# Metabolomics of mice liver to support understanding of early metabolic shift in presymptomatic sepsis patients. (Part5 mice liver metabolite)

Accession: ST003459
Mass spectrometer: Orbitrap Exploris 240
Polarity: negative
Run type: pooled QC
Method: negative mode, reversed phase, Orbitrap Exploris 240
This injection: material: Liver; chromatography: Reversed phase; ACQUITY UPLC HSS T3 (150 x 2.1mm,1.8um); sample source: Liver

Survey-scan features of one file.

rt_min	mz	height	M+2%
13.52	200.859	1.2e5	-
13.52	515.823	1.0e5	-
13.52	527.808	5.5e4	-
13.52	561.865	4.9e4	-
13.52	262.858	4.5e4	-
13.52	162.934	4.5e4	-
13.54	738.767	4.9e4	-
13.55	219.951	1.7e5	-
13.55	365.884	6.0e4	-
13.55	305.860	5.4e4	-
13.55	342.825	4.6e4	-
13.55	285.853	4.0e4	-
13.57	166.994	4.5e4	-
13.60	654.806	5.0e4	-
13.61	98.939	1.5e5	-
13.61	622.761	5.2e4	-
13.61	171.947	5.1e4	-
13.61	230.905	4.4e4	-
13.62	611.717	4.1e4	-
13.62	187.889	4.0e4	-
13.62	426.829	3.9e4	-
13.62	654.720	3.8e4	-
13.62	624.707	3.8e4	-
13.63	102.934	8.4e4	-
13.64	233.890	4.5e4	-
13.65	594.838	4.5e4	-
13.67	308.864	4.3e4	-
13.67	463.890	4.0e4	-
13.69	102.933	8.4e4	-
13.69	339.807	4.8e4	-
13.69	257.920	3.9e4	-
13.71	224.909	4.7e4	-
13.71	199.887	4.2e4	-
13.71	294.880	3.9e4	-
13.72	155.897	4.1e4	-
13.74	582.881	3.8e4	-
13.75	289.895	4.6e4	-
13.75	414.851	4.1e4	-
13.76	324.835	4.8e4	-
13.76	266.896	4.0e4	-
13.77	99.926	2.2e5	-
13.77	134.895	1.4e5	-
13.77	200.859	1.3e5	-
13.77	312.837	6.0e4	-
13.77	201.867	5.5e4	-
13.77	165.894	5.0e4	-
13.77	202.929	4.7e4	-
13.77	235.827	4.3e4	-
13.77	222.841	4.2e4	-
13.77	624.755	4.0e4	-
13.77	86.947	4.0e4	-
13.77	297.864	3.9e4	-
13.78	102.933	8.3e4	-
13.78	270.971	4.9e4	-
13.78	290.890	4.2e4	-
13.78	657.716	4.2e4	-
13.80	191.932	5.5e4	-
13.80	482.811	3.9e4	-
13.82	224.909	4.2e4	-
13.82	251.915	4.0e4	-
13.83	489.826	4.7e4	-
13.83	464.803	3.9e4	-
13.84	306.925	4.5e4	-
13.85	544.818	3.9e4	-
13.86	557.871	5.8e4	-
13.88	452.923	3.9e4	-
13.89	212.921	6.7e4	-
13.89	297.925	3.8e4	-
13.90	541.825	4.2e4	-
13.90	206.855	4.1e4	-
13.93	193.839	4.3e4	-
13.94	610.810	4.2e4	-
13.95	522.777	4.1e4	-
13.96	349.867	4.6e4	-
13.97	318.798	4.5e4	-
13.97	594.838	4.3e4	-
13.99	308.864	5.4e4	-
14.00	223.901	1.5e5	-
14.00	306.925	4.5e4	-
14.00	154.974	4.2e4	-
14.05	219.951	1.5e5	-
14.05	114.949	4.0e4	-
14.06	654.806	4.0e4	-
14.06	553.876	4.0e4	-
14.07	172.894	5.3e4	-
14.07	550.799	3.9e4	-
14.09	219.951	1.2e5	-
14.09	357.922	4.5e4	-
14.10	200.859	2.2e5	-
14.10	201.867	5.8e4	-
14.10	342.825	4.5e4	-
14.10	660.710	4.3e4	-
14.11	312.837	6.0e4	-
14.11	410.812	5.9e4	-
14.11	350.858	4.8e4	-
14.11	142.929	4.7e4	-
14.12	223.901	1.4e5	-
14.12	304.915	6.5e4	-
14.12	793.691	4.5e4	-
14.12	228.897	4.3e4	-
14.12	367.877	4.0e4	-
14.12	463.890	4.0e4	-
14.13	654.721	3.9e4	-
14.13	611.717	3.9e4	-
14.14	224.909	4.1e4	-
14.16	176.949	5.1e4	-
14.18	259.872	5.1e4	-
14.19	462.878	7.9e4	-
14.19	527.808	6.1e4	-
14.19	610.810	4.6e4	-
14.19	343.893	3.9e4	-
14.20	206.855	4.4e4	-
14.20	452.923	3.9e4	-
14.22	146.884	4.6e4	-
14.22	216.870	4.2e4	-
14.22	349.903	4.1e4	-
14.23	747.692	5.0e4	-
14.24	218.952	4.3e4	-
14.24	619.766	3.9e4	-
14.27	182.902	4.4e4	-
14.27	500.784	4.0e4	-
14.28	241.914	1.0e5	-
14.28	312.837	7.3e4	-
14.28	131.935	6.7e4	-
14.28	199.851	5.4e4	-
14.28	225.799	5.1e4	-
14.28	235.827	4.8e4	-
14.28	102.942	4.3e4	-
14.28	561.865	4.1e4	-
14.29	251.938	5.6e4	-
14.29	308.864	4.4e4	-
14.30	191.932	5.4e4	-
14.31	519.778	3.9e4	-
14.33	199.887	4.5e4	-
14.33	610.810	4.3e4	-
14.34	223.902	1.4e5	-
14.34	306.925	4.1e4	-
14.37	210.867	3.9e4	-
14.38	187.889	4.7e4	-
14.38	285.853	4.3e4	-
14.40	503.156	4.9e4	-
14.41	425.170	1.4e5	-
14.41	444.106	8.1e4	-
14.41	224.909	4.2e4	-
14.42	383.190	1.3e5	-
14.42	456.132	1.1e5	-
14.42	402.164	9.8e4	-
14.42	470.198	7.7e4	-
14.42	633.167	6.6e4	-
14.42	466.161	6.2e4	-
14.42	582.881	4.3e4	-
14.43	450.184	1.3e5	-
14.43	712.459	6.4e4	-
14.43	575.126	6.0e4	-
14.43	246.908	4.0e4	-
14.43	538.187	4.0e4	-
14.43	410.198	3.9e4	-
14.44	460.213	1.7e5	-
14.44	454.135	1.6e5	-
14.44	487.170	6.8e4	-
14.44	445.239	5.7e4	-
14.44	452.181	5.1e4	-
14.44	440.156	5.0e4	-
14.44	471.200	4.3e4	-
14.45	464.164	2.0e5	-
14.45	473.191	6.4e4	-
14.45	446.103	6.3e4	-
14.45	426.172	6.2e4	-
14.45	754.740	4.9e4	-
14.45	565.096	4.2e4	-
14.45	501.155	3.9e4	-
14.46	365.884	5.0e4	-
14.47	442.152	3.9e4	-
14.49	304.915	4.9e4	-
14.49	518.831	4.0e4	-
14.50	372.901	5.4e4	-
14.53	136.892	4.7e4	-
14.54	222.841	4.2e4	-
14.54	290.890	4.2e4	-
14.55	147.939	3.9e4	-
14.57	309.857	4.8e4	-
14.59	224.908	3.8e4	-
14.60	162.934	4.8e4	-
14.60	611.718	4.4e4	-
14.60	350.858	3.9e4	-
14.64	349.867	4.3e4	-
14.66	624.755	4.3e4	-
14.67	201.867	4.5e4	-
14.68	544.818	3.9e4	-
14.70	393.894	3.9e4	-
14.71	162.934	4.4e4	-
14.73	657.750	3.9e4	-
14.74	343.893	4.8e4	-
14.75	553.876	3.9e4	-
14.76	611.717	4.3e4	-
14.77	550.799	4.0e4	-
14.78	201.867	4.9e4	-
14.78	199.851	4.7e4	-
14.78	86.947	4.6e4	-
14.78	143.914	4.0e4	-
14.80	349.866	4.4e4	-
14.82	624.754	4.0e4	-
14.85	304.915	6.2e4	-
14.85	312.837	5.6e4	-
14.86	172.893	4.4e4	-
14.86	136.906	4.2e4	-
14.86	342.825	3.9e4	-
14.87	219.845	4.7e4	-
14.91	754.076	4.0e4	-
